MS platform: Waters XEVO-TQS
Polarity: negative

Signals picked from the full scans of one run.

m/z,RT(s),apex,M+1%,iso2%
293.081,37,1.8e7,-,-
339.493,37,1.6e7,-,-
255.246,42,1.3e8,-,-
255.182,42,1.3e8,-,-
254.926,42,1.3e8,-,-
255.118,42,1.3e8,-,-
255.054,42,1.3e8,-,-
254.990,42,1.3e8,-,-
254.798,42,1.3e8,-,-
254.862,42,1.3e8,-,-
255.374,42,1.3e8,-,-
255.310,42,1.3e8,-,-
254.734,42,1.3e8,-,-
255.438,42,1.3e8,-,-
254.670,42,1.1e8,-,-
255.502,42,1.0e8,-,-
255.566,42,6.3e7,-,-
254.606,42,5.8e7,-,-
283.606,42,5.0e7,-,-
276.820,42,4.1e7,-,-
277.012,42,3.9e7,-,-
276.628,42,3.7e7,-,-
256.078,42,3.1e7,-,-
282.582,42,2.8e7,-,-
121.122,42,2.7e7,-,-
121.058,42,2.7e7,-,-
121.186,42,2.6e7,-,-
283.926,42,2.5e7,-,-
120.738,42,2.5e7,-,-
120.866,42,2.4e7,-,-
120.994,42,2.4e7,-,-
120.802,42,2.2e7,-,-
284.182,42,2.2e7,-,-
283.862,42,2.1e7,-,-
254.542,42,2.1e7,-,-
256.526,42,1.9e7,-,-
284.502,42,1.8e7,-,-
120.674,42,1.8e7,-,-
120.610,42,1.5e7,-,-
120.546,42,1.5e7,-,-
284.566,42,1.4e7,-,-
216.835,45,3.9e7,-,-
216.707,45,3.9e7,-,-
216.771,45,3.8e7,-,-
217.091,45,3.6e7,-,-
216.578,45,3.5e7,-,-
217.155,45,3.3e7,-,-
216.514,45,2.7e7,-,-
214.786,47,2.9e7,-,-
214.658,47,2.9e7,-,-
214.722,47,2.8e7,-,-
214.530,47,2.7e7,-,-
212.801,47,2.6e7,-,-
214.594,47,2.5e7,-,-
212.929,47,2.5e7,-,-
212.545,47,2.1e7,-,-
213.057,47,2.1e7,-,-
216.450,47,2.0e7,-,-
214.402,47,1.9e7,-,-
214.338,47,1.7e7,-,-
212.737,50,2.5e7,-,-
212.993,50,2.4e7,-,-
203.710,54,3.4e7,-,-
205.887,54,3.3e7,-,-
204.030,54,3.3e7,-,-
205.823,54,3.2e7,-,-
203.646,54,3.0e7,-,-
214.914,54,3.0e7,-,-
214.978,54,3.0e7,-,-
215.042,54,2.9e7,-,-
205.951,54,2.7e7,-,-
203.582,54,2.7e7,-,-
203.518,54,2.6e7,-,-
205.567,54,2.5e7,-,-
205.439,54,2.5e7,-,-
205.503,54,2.3e7,-,-
204.159,54,2.3e7,-,-
203.454,54,2.2e7,-,-
206.143,54,1.9e7,-,-
212.417,54,1.9e7,-,-
213.121,54,1.7e7,-,-
205.311,54,1.7e7,-,-
205.375,54,1.6e7,-,-
312.478,54,1.5e7,-,-
283.094,57,7.2e7,-,-
283.030,57,6.7e7,-,-
283.222,57,6.5e7,-,-
283.286,57,6.5e7,-,-
283.414,57,6.5e7,-,-
255.118,57,6.5e7,-,-
283.158,57,6.4e7,-,-
282.966,57,6.4e7,-,-
255.054,57,6.3e7,-,-
255.246,57,6.2e7,-,-
283.350,57,6.0e7,-,-
255.182,57,5.7e7,-,-
282.902,57,5.7e7,-,-
254.862,57,5.5e7,-,-
254.926,57,5.4e7,-,-
255.310,57,5.4e7,-,-
282.838,57,5.4e7,-,-
282.774,57,5.0e7,-,-
254.990,57,4.9e7,-,-
255.374,57,4.8e7,-,-
255.438,57,4.8e7,-,-
254.798,57,4.6e7,-,-
283.478,57,4.5e7,-,-
282.710,57,4.5e7,-,-
311.005,57,4.0e7,-,-
311.070,57,3.8e7,-,-
254.734,57,3.7e7,-,-
310.749,57,3.7e7,-,-
325.217,57,3.6e7,-,-
310.813,57,3.6e7,-,-
255.502,57,3.6e7,-,-
310.877,57,3.5e7,-,-
325.089,57,3.5e7,-,-
324.961,57,3.4e7,-,-
325.025,57,3.4e7,-,-
310.685,57,3.4e7,-,-
310.941,57,3.4e7,-,-
203.902,57,3.3e7,-,-
325.281,57,3.3e7,-,-
325.153,57,3.3e7,-,-
311.133,57,3.3e7,-,-
311.262,57,3.2e7,-,-
311.390,57,3.2e7,-,-
205.695,57,3.2e7,-,-
205.759,57,3.1e7,-,-
311.326,57,3.0e7,-,-
311.198,57,3.0e7,-,-
325.345,57,2.9e7,-,-
324.897,57,2.9e7,-,-
324.641,57,2.8e7,-,-
324.705,57,2.8e7,-,-
324.769,57,2.7e7,-,-
254.670,57,2.7e7,-,-
283.606,57,2.6e7,-,-
325.409,57,2.4e7,-,-
204.095,57,2.4e7,-,-
339.237,57,2.3e7,-,-
178.998,57,2.2e7,-,-
339.301,57,2.2e7,-,-
339.173,57,2.1e7,-,-
310.557,57,2.1e7,-,-
338.981,57,2.1e7,-,-
339.109,57,2.1e7,-,-
339.045,57,2.0e7,-,-
215.106,57,2.0e7,-,-
311.454,57,2.0e7,-,-
296.986,57,2.0e7,-,-
338.917,57,1.9e7,-,-
178.870,57,1.9e7,-,-
338.789,57,1.9e7,-,-
339.365,57,1.9e7,-,-
338.725,57,1.8e7,-,-
296.922,57,1.8e7,-,-
254.606,57,1.8e7,-,-
325.473,57,1.8e7,-,-
203.390,57,1.8e7,-,-
338.853,57,1.8e7,-,-
297.050,57,1.7e7,-,-
297.242,57,1.7e7,-,-
339.429,57,1.6e7,-,-
203.326,57,1.6e7,-,-
338.661,57,1.6e7,-,-
179.126,57,1.6e7,-,-
297.178,57,1.5e7,-,-
179.190,57,1.5e7,-,-
297.114,57,1.5e7,-,-
179.254,57,1.5e7,-,-
296.730,57,1.5e7,-,-
296.858,57,1.5e7,-,-
296.794,57,1.4e7,-,-
255.630,57,1.4e7,-,-
284.246,57,1.4e7,-,-
296.666,57,1.4e7,-,-
310.493,57,1.4e7,-,-
217.347,57,1.4e7,-,-
203.838,59,3.6e7,-,-
203.774,59,3.5e7,-,-
203.966,59,3.4e7,-,-
206.015,59,3.1e7,-,-
205.631,59,2.6e7,-,-
206.079,59,2.5e7,-,-
212.673,59,2.5e7,-,-
212.609,59,2.4e7,-,-
212.865,62,2.4e7,-,-
212.481,62,1.8e7,-,-
214.850,64,3.0e7,-,-
214.466,64,2.1e7,-,-
197.756,120,2.4e7,-,-
197.821,120,2.4e7,-,-
195.772,120,2.2e7,-,-
197.308,120,1.7e7,-,-
182.968,120,1.7e7,-,-
134.887,122,1.9e7,-,-
134.631,122,1.8e7,-,-
134.951,122,1.8e7,-,-
134.567,122,1.7e7,-,-
